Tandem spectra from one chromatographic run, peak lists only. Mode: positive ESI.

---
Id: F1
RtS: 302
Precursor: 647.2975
mz_values: [120.077, 130.067, 132.099, 143.118, 159.091, 160.092, 165.088, 177.055, 187.088, 187.104, 189.120, 190.123, 197.136, 203.102, 213.159, 215.136, 216.141, 217.122, 243.130, 244.111, 244.166, 246.125, 257.139, 258.105, 263.133, 264.140, 293.206, 356.211, 358.166, 375.204, 392.200, 400.160, 401.153, 425.205, 547.238, 644.005]
intensity_values: [130, 386, 318, 164, 922, 211, 96, 85, 103, 160, 750, 96, 93, 113, 84, 999, 225, 95, 173, 130, 162, 89, 108, 85, 191, 86, 104, 102, 209, 172, 88, 131, 95, 95, 135, 107]

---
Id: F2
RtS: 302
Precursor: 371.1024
mz_values: [91.053, 95.078, 107.053, 110.071, 120.080, 130.048, 131.112, 136.076, 139.014, 149.092, 156.081, 165.100, 166.064, 167.063, 175.034, 180.975, 182.055, 194.062, 194.155, 202.064, 213.101, 216.053, 228.047, 229.045, 230.041, 235.066, 239.146, 243.919, 289.213, 293.829, 296.155]
intensity_values: [34, 33, 46, 106, 33, 31, 33, 43, 30, 31, 40, 36, 35, 48, 72, 31, 62, 49, 32, 34, 38, 37, 999, 178, 78, 35, 35, 48, 34, 38, 44]

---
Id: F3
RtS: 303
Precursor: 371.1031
mz_values: [88.044, 95.046, 103.054, 110.071, 111.061, 118.063, 120.083, 132.079, 137.066, 137.089, 145.061, 152.053, 156.008, 157.097, 161.124, 162.066, 175.046, 177.082, 177.132, 182.056, 183.063, 190.057, 194.057, 195.054, 196.144, 198.087, 200.197, 203.138, 207.133, 216.194, 228.046, 229.050, 252.168, 253.177, 269.935, 305.165]
intensity_values: [43, 51, 73, 57, 54, 47, 49, 41, 55, 49, 42, 52, 44, 63, 42, 45, 45, 51, 42, 140, 43, 46, 68, 76, 42, 42, 69, 43, 43, 97, 999, 105, 56, 46, 47, 42]

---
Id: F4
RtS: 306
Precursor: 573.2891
mz_values: [109.104, 110.066, 116.071, 120.079, 127.055, 136.074, 137.058, 147.110, 154.050, 170.081, 171.089, 172.064, 172.095, 173.120, 188.148, 201.128, 211.143, 213.086, 215.134, 229.116, 233.162, 234.152, 239.137, 263.139, 264.116, 265.146, 267.128, 283.162, 284.170, 285.131, 285.160, 311.155, 408.148, 414.194, 458.238]
intensity_values: [35, 31, 109, 182, 37, 55, 42, 31, 60, 165, 32, 38, 121, 36, 50, 30, 45, 33, 43, 41, 39, 32, 122, 144, 42, 34, 42, 999, 163, 38, 33, 255, 33, 41, 51]

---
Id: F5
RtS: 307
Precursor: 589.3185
mz_values: [86.098, 110.073, 116.072, 129.094, 130.063, 130.089, 136.074, 159.090, 167.077, 173.123, 187.149, 199.178, 202.126, 220.095, 221.096, 222.057, 223.164, 229.150, 231.121, 235.111, 237.127, 255.147, 267.169, 271.178, 287.175, 289.147, 289.182, 295.168, 333.175, 334.180, 361.176, 416.325]
intensity_values: [36, 34, 95, 34, 59, 42, 32, 38, 30, 39, 31, 60, 31, 999, 41, 48, 44, 115, 32, 73, 38, 35, 90, 38, 39, 42, 41, 30, 104, 31, 102, 33]

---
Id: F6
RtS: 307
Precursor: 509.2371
mz_values: [86.097, 116.069, 120.079, 136.072, 147.116, 149.008, 151.075, 152.079, 159.092, 163.033, 165.088, 175.079, 175.147, 177.090, 178.089, 191.105, 192.114, 195.140, 205.116, 213.085, 216.081, 217.079, 219.138, 220.142, 221.127, 248.138, 263.136, 273.182, 291.078, 297.180, 315.190, 316.201, 333.205, 334.213, 398.203]
intensity_values: [32, 39, 56, 75, 53, 30, 999, 59, 38, 31, 55, 88, 30, 44, 40, 371, 71, 71, 69, 37, 31, 51, 43, 160, 54, 176, 82, 35, 47, 36, 79, 32, 56, 33, 36]

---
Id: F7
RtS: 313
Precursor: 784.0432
mz_values: [120.081, 136.074, 145.046, 159.090, 160.094, 173.128, 175.131, 191.074, 201.122, 202.122, 237.123, 251.101, 263.234, 279.091, 279.229, 281.242, 288.134, 316.145, 317.151, 325.114, 350.144, 395.291, 407.276, 425.280, 443.296, 451.217, 452.212, 465.173, 471.218, 479.212, 480.215, 637.298, 637.826, 665.301, 711.276, 778.396]
intensity_values: [65, 138, 50, 213, 50, 999, 65, 48, 758, 96, 67, 133, 48, 76, 103, 157, 91, 880, 170, 87, 54, 99, 62, 72, 60, 197, 72, 50, 75, 202, 77, 95, 57, 141, 54, 50]

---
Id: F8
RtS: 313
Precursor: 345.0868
mz_values: [83.051, 145.026, 159.086, 166.040, 174.037, 177.914, 182.058, 185.031, 198.169, 204.994, 211.054, 212.093, 224.138, 228.045, 229.048, 231.124]
intensity_values: [62, 41, 41, 43, 37, 43, 176, 45, 38, 43, 43, 39, 50, 999, 193, 41]

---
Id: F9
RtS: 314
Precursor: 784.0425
mz_values: [130.065, 136.073, 159.091, 163.059, 173.127, 174.133, 201.121, 229.112, 237.116, 251.094, 252.101, 263.234, 264.238, 279.096, 279.229, 281.247, 316.148, 317.149, 325.108, 334.155, 443.298, 451.213, 452.220, 465.171, 471.212, 479.209, 480.211, 637.291, 647.279, 665.289, 666.298, 710.866, 711.362, 767.347, 778.393, 779.411]
intensity_values: [36, 90, 120, 51, 999, 88, 729, 37, 36, 66, 49, 104, 35, 39, 57, 175, 945, 173, 98, 42, 41, 198, 47, 42, 47, 264, 72, 62, 33, 93, 34, 56, 47, 41, 133, 67]

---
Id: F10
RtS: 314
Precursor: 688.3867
mz_values: [86.096, 88.040, 102.052, 129.104, 136.073, 143.163, 146.058, 147.067, 175.087, 183.149, 192.064, 217.134, 226.120, 229.097, 245.182, 251.101, 259.084, 261.078, 263.128, 294.208, 337.251, 395.303, 450.273, 462.262, 463.269, 464.303, 478.258, 480.277, 521.342, 653.327, 655.343, 661.341, 671.337, 672.321, 685.348, 686.366]
intensity_values: [44, 59, 44, 47, 54, 49, 48, 48, 49, 49, 118, 44, 44, 55, 96, 46, 50, 45, 52, 50, 168, 50, 57, 999, 310, 77, 50, 55, 48, 87, 53, 52, 63, 59, 63, 63]

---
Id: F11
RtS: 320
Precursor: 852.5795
mz_values: [116.071, 159.079, 187.070, 229.150, 344.254, 345.261, 359.229, 361.284, 362.286, 365.310, 379.242, 379.294, 380.252, 380.293, 381.298]
intensity_values: [37, 40, 34, 32, 83, 37, 40, 609, 121, 50, 51, 999, 32, 290, 52]

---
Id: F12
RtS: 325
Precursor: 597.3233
mz_values: [86.098, 110.062, 116.060, 120.075, 120.092, 136.062, 147.040, 147.103, 157.110, 159.071, 159.093, 175.115, 183.108, 187.073, 210.088, 211.090, 227.176, 228.084, 229.104, 230.126, 238.083, 239.096, 240.134, 244.094, 255.110, 256.095, 257.098, 278.151, 323.173, 324.166, 330.184, 351.137, 351.168, 372.218, 422.236, 426.304]
intensity_values: [83, 80, 65, 67, 67, 75, 58, 64, 65, 60, 113, 97, 72, 77, 337, 94, 62, 126, 89, 66, 999, 232, 67, 54, 85, 308, 81, 54, 406, 148, 56, 87, 271, 55, 54, 67]

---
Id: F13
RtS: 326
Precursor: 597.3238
mz_values: [81.074, 96.064, 110.068, 118.070, 129.101, 131.057, 151.061, 172.118, 177.059, 180.069, 187.109, 188.148, 197.091, 209.132, 210.088, 211.097, 217.132, 228.108, 229.151, 233.166, 238.084, 239.085, 242.126, 244.095, 245.082, 256.068, 256.094, 257.103, 258.125, 270.169, 271.171, 323.173, 324.159, 324.180, 351.170, 369.174]
intensity_values: [58, 54, 97, 60, 84, 56, 84, 60, 67, 51, 54, 97, 51, 74, 509, 126, 68, 62, 84, 56, 999, 170, 63, 124, 74, 65, 165, 65, 60, 76, 51, 242, 83, 74, 190, 63]

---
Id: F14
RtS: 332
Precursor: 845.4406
mz_values: [86.097, 101.060, 136.074, 185.165, 201.125, 212.102, 213.131, 213.161, 219.134, 220.129, 230.100, 230.124, 242.133, 325.190, 329.179, 330.139, 330.165, 343.183, 343.213, 347.198, 348.195, 360.187, 379.223, 442.258, 443.250, 444.245, 460.272, 461.295, 470.238, 472.252, 491.282, 571.285, 688.378, 689.314, 689.378, 845.444]
intensity_values: [140, 102, 90, 71, 160, 137, 76, 104, 999, 130, 112, 70, 98, 73, 205, 84, 125, 95, 70, 773, 282, 92, 81, 143, 122, 81, 127, 85, 192, 72, 101, 81, 504, 76, 346, 309]

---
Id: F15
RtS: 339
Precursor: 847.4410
mz_values: [86.096, 120.082, 132.097, 143.124, 173.124, 189.122, 215.062, 219.136, 229.158, 232.089, 244.101, 246.144, 262.112, 299.179, 317.179, 318.184, 330.180, 343.126, 347.189, 374.236, 414.163, 415.169, 430.268, 431.264, 437.303, 527.168, 527.246, 596.243, 614.290, 688.378, 689.893, 743.327, 744.351, 754.380, 761.339, 820.456]
intensity_values: [241, 193, 156, 118, 97, 528, 99, 238, 80, 98, 78, 590, 179, 83, 840, 216, 82, 203, 98, 83, 999, 185, 237, 94, 80, 112, 276, 123, 221, 106, 78, 87, 90, 117, 87, 182]

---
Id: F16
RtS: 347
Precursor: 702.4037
mz_values: [116.074, 120.081, 126.017, 136.071, 158.091, 158.119, 184.076, 185.091, 201.122, 211.143, 222.939, 227.090, 229.152, 233.150, 263.157, 287.176, 297.116, 297.231, 300.142, 303.140, 318.155, 333.177, 334.182, 335.196, 337.150, 346.184, 385.348, 391.203, 432.296, 443.276, 447.291, 474.257, 475.260, 484.071, 512.296, 628.346]
intensity_values: [93, 49, 48, 56, 58, 44, 78, 50, 102, 66, 47, 81, 208, 64, 56, 108, 53, 44, 54, 59, 44, 999, 212, 94, 52, 51, 44, 43, 43, 51, 54, 82, 50, 45, 45, 52]

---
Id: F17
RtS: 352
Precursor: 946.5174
mz_values: [86.097, 116.068, 227.171, 229.153, 263.135, 264.140, 287.172, 315.165, 316.168, 384.228, 410.236, 412.220, 413.227, 428.249, 429.251, 434.242, 438.228, 456.255, 462.152, 462.234, 463.238, 497.308, 525.306, 526.307, 541.336, 551.319, 569.328, 570.336, 577.297, 578.294, 603.315, 640.376, 684.401, 716.394, 717.403, 831.457]
intensity_values: [145, 212, 149, 339, 999, 133, 237, 371, 144, 153, 102, 638, 106, 410, 166, 104, 133, 109, 96, 923, 324, 146, 259, 140, 168, 139, 519, 162, 550, 143, 200, 119, 110, 412, 207, 361]

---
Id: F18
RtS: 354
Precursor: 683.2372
mz_values: [86.099, 104.051, 112.123, 120.078, 129.100, 147.118, 159.089, 173.092, 185.123, 199.189, 203.172, 214.117, 219.171, 222.106, 227.063, 227.114, 256.098, 265.165, 286.140, 299.072, 299.134, 300.140, 369.157, 397.097, 398.110, 401.212, 409.328, 416.216, 457.279, 480.339, 515.148, 531.273, 585.265, 622.027, 642.297, 668.398]
intensity_values: [61, 53, 39, 35, 41, 44, 70, 46, 74, 43, 37, 51, 35, 40, 40, 48, 34, 36, 62, 45, 999, 185, 35, 88, 48, 48, 33, 35, 36, 37, 39, 35, 36, 145, 34, 37]

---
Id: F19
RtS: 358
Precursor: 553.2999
mz_values: [93.074, 97.027, 107.086, 109.027, 109.102, 110.071, 113.024, 120.077, 130.053, 132.122, 151.075, 152.079, 175.071, 175.116, 177.085, 187.141, 191.059, 191.105, 197.094, 215.109, 216.101, 217.083, 247.086, 249.176, 277.169, 291.077, 292.086, 298.115, 359.251, 360.256, 366.180, 442.205, 443.279, 495.262, 517.272, 551.304]
intensity_values: [92, 59, 52, 70, 51, 50, 48, 58, 87, 48, 999, 139, 148, 73, 85, 67, 54, 361, 60, 52, 52, 135, 52, 65, 51, 59, 71, 61, 172, 67, 51, 71, 55, 51, 51, 51]

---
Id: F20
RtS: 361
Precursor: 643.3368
mz_values: [95.090, 110.068, 115.093, 129.104, 136.078, 151.079, 159.095, 161.105, 165.091, 200.146, 215.107, 227.088, 229.059, 237.115, 239.097, 241.158, 245.130, 248.100, 249.137, 290.259, 292.093, 317.240, 403.212, 411.267, 414.347, 437.200, 467.235, 467.309, 468.306, 469.279, 472.251, 484.027, 485.254, 631.322, 640.473, 641.354]
intensity_values: [72, 48, 45, 63, 54, 234, 52, 48, 54, 44, 46, 55, 50, 46, 45, 94, 68, 67, 50, 50, 54, 62, 48, 56, 45, 46, 88, 999, 576, 57, 46, 50, 56, 50, 58, 44]

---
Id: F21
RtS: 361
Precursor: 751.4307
mz_values: [84.084, 126.020, 132.074, 133.075, 133.101, 136.071, 157.114, 158.092, 191.095, 197.138, 202.051, 203.096, 205.102, 212.147, 229.170, 233.166, 261.157, 285.143, 292.051, 365.214, 365.241, 383.284, 397.340, 407.288, 437.144, 437.203, 438.198, 439.211, 442.269, 455.188, 475.337, 514.287, 547.304, 576.334, 622.034, 714.949]
intensity_values: [47, 51, 78, 51, 48, 109, 54, 67, 56, 66, 64, 114, 48, 60, 63, 66, 51, 53, 55, 56, 56, 65, 48, 58, 70, 999, 291, 70, 50, 48, 48, 48, 79, 49, 61, 48]

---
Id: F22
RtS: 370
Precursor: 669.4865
mz_values: [102.056, 110.027, 120.079, 128.118, 133.104, 136.075, 137.086, 156.067, 165.088, 172.126, 175.111, 185.056, 189.124, 196.129, 198.118, 199.026, 221.091, 231.054, 242.190, 255.164, 277.174, 279.233, 280.241, 293.204, 315.171, 316.081, 336.217, 361.232, 420.247, 495.327, 550.318, 566.286, 580.384, 622.022, 667.488, 669.488]
intensity_values: [18, 15, 19, 17, 20, 19, 14, 14, 65, 14, 29, 15, 14, 15, 15, 15, 16, 14, 17, 17, 18, 21, 25, 15, 16, 15, 14, 16, 14, 28, 14, 18, 17, 50, 16, 999]

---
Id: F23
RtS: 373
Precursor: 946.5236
mz_values: [116.071, 229.153, 263.137, 264.143, 287.174, 315.169, 316.174, 384.224, 412.221, 413.223, 428.250, 429.256, 438.237, 456.245, 462.237, 463.240, 497.311, 525.305, 526.310, 541.337, 542.339, 569.331, 570.334, 577.300, 578.308, 603.310, 604.320, 640.365, 684.397, 688.407, 716.399, 717.406, 718.381, 831.459, 832.470, 946.515]
intensity_values: [190, 715, 999, 189, 239, 580, 201, 236, 772, 188, 392, 133, 176, 245, 940, 258, 278, 612, 260, 426, 112, 715, 226, 789, 268, 173, 168, 149, 240, 115, 768, 363, 219, 670, 228, 192]

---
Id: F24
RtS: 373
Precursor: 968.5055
mz_values: [133.005, 133.060, 200.104, 213.128, 215.095, 318.099, 351.176, 399.215, 410.276, 461.076, 478.275, 541.303, 549.263, 555.259, 569.217, 619.151, 853.371, 871.460, 872.441, 904.721, 924.485, 961.963, 968.506]
intensity_values: [36, 90, 34, 36, 35, 36, 35, 40, 42, 39, 34, 34, 45, 50, 34, 41, 38, 47, 43, 33, 57, 34, 999]

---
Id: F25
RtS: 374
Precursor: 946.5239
mz_values: [116.068, 229.155, 263.138, 264.139, 287.183, 315.167, 384.219, 412.219, 413.226, 422.259, 428.249, 438.238, 456.245, 462.233, 463.241, 497.303, 525.302, 526.314, 541.337, 551.323, 569.332, 570.339, 575.317, 577.298, 578.304, 603.315, 604.321, 640.366, 656.396, 684.400, 716.400, 717.403, 718.388, 831.462, 832.462, 946.518]
intensity_values: [189, 497, 999, 210, 111, 437, 145, 432, 182, 108, 281, 166, 270, 497, 356, 174, 445, 120, 218, 118, 819, 271, 139, 698, 287, 203, 126, 182, 108, 190, 716, 245, 160, 424, 314, 164]

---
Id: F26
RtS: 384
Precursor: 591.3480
mz_values: [84.089, 116.067, 117.081, 121.029, 125.008, 129.097, 137.071, 145.099, 145.117, 147.125, 164.044, 174.975, 184.076, 188.151, 205.062, 209.190, 213.124, 217.167, 222.135, 223.120, 229.064, 229.137, 229.189, 230.067, 260.086, 270.149, 303.160, 335.218, 336.215, 343.129, 363.205, 364.211, 374.239, 380.015, 426.243, 589.411]
intensity_values: [82, 51, 68, 65, 57, 49, 81, 63, 89, 51, 56, 81, 79, 308, 57, 55, 50, 66, 604, 127, 49, 49, 71, 60, 52, 60, 52, 999, 212, 56, 236, 189, 50, 54, 61, 49]

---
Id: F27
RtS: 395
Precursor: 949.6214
mz_values: [85.031, 86.098, 139.036, 162.055, 165.125, 184.073, 186.086, 204.134, 215.098, 283.284, 285.110, 374.244, 415.239, 478.328, 496.332, 497.342, 498.255, 518.320, 519.327, 740.690, 947.804]
intensity_values: [62, 52, 48, 61, 42, 999, 64, 58, 45, 50, 40, 46, 86, 49, 878, 262, 47, 69, 41, 50, 45]

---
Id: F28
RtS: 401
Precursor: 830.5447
mz_values: [104.107, 135.118, 184.078, 459.244, 460.240, 518.217, 518.316, 519.220, 519.315, 520.321]
intensity_values: [291, 35, 66, 268, 97, 35, 999, 36, 155, 59]

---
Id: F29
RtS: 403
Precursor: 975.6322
mz_values: [104.107, 184.078, 496.337, 497.340, 498.344, 518.312, 519.311]
intensity_values: [55, 49, 999, 251, 64, 109, 48]

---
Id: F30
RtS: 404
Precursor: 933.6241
mz_values: [104.107, 184.074, 279.135, 314.130, 438.294, 439.295, 478.334, 496.337, 497.342, 498.345]
intensity_values: [187, 172, 37, 31, 48, 34, 46, 999, 217, 52]

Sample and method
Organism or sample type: Mus musculus
Mass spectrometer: maXis
Sample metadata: background: antibiotic treated (ampicillin, vancomycin, neomycin, metronidazole); health: healthy; method: C18 reverse phase, ESI positive, maXis Impact HD; extract: methanol-water (7:3); treatment: gavage of phenylalanocholic, leucocholic and tyrosocholic acid mix; material: caecum
Dataset: Antibiotic Mice All Tissue
Tags: Antibiotics, Bile Acids, Mice tissue
Repository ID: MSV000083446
